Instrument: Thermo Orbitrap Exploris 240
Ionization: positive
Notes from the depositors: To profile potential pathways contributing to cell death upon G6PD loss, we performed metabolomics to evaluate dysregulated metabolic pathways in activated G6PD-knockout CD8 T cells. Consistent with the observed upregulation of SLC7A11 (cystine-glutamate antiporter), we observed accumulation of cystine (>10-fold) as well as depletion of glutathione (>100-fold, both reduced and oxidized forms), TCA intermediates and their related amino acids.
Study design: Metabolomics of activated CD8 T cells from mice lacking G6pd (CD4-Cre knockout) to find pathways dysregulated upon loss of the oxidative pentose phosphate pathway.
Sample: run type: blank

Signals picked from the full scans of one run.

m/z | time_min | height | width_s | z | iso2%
192.167 | 3.92 | 1.6e4 | 39 | - | -
647.459 | 3.94 | 4.0e4 | 39 | - | -
680.425 | 3.94 | 2.9e4 | 38 | - | -
238.191 | 3.94 | 1.4e4 | 7 | - | -
261.242 | 3.94 | 1.3e4 | 17 | - | -
577.871 | 3.94 | 1.2e4 | 10 | - | -
378.905 | 3.96 | 3.0e4 | 39 | - | -
395.920 | 3.96 | 2.6e4 | 33 | - | -
421.335 | 3.96 | 2.6e4 | 54 | - | -
396.916 | 3.98 | 9.6e4 | 37 | 1 | -
269.099 | 3.98 | 4.9e4 | 42 | - | -
315.174 | 3.98 | 3.3e4 | 40 | - | -
300.928 | 3.98 | 2.9e4 | 39 | - | -
362.298 | 3.98 | 2.1e4 | 33 | - | -
416.861 | 3.98 | 2.0e4 | 40 | - | -
383.303 | 3.98 | 1.8e4 | 35 | - | -
518.901 | 3.98 | 1.4e4 | 15 | - | -
195.129 | 3.98 | 1.4e4 | 11 | - | -
200.184 | 4.00 | 1.7e4 | 51 | - | -
785.504 | 4.00 | 1.6e4 | 8 | - | -
537.165 | 4.02 | 4.9e4 | 39 | - | -
578.867 | 4.02 | 2.5e4 | 23 | - | -
500.890 | 4.02 | 2.4e4 | 23 | - | -
187.126 | 4.02 | 2.4e4 | 46 | - | -
619.310 | 4.02 | 1.8e4 | 12 | - | -
180.159 | 4.02 | 1.8e4 | 23 | - | -
470.937 | 4.02 | 1.8e4 | 15 | - | -
389.112 | 4.02 | 1.7e4 | 25 | - | -
129.102 | 4.04 | 2.5e4 | 123 | - | -
708.512 | 4.04 | 2.4e4 | 19 | - | -
206.066 | 4.04 | 1.6e4 | 40 | - | -
196.100 | 4.06 | 7.5e4 | 15 | - | -
157.076 | 4.06 | 6.8e4 | 15 | - | -
366.298 | 4.06 | 5.1e4 | 22 | - | -
195.174 | 4.06 | 4.6e4 | 14 | - | -
200.202 | 4.06 | 4.1e4 | 58 | - | -
138.066 | 4.06 | 3.9e4 | 14 | - | -
346.306 | 4.06 | 3.5e4 | 13 | - | -
373.950 | 4.06 | 2.9e4 | 24 | - | -
436.342 | 4.06 | 2.9e4 | 34 | - | -
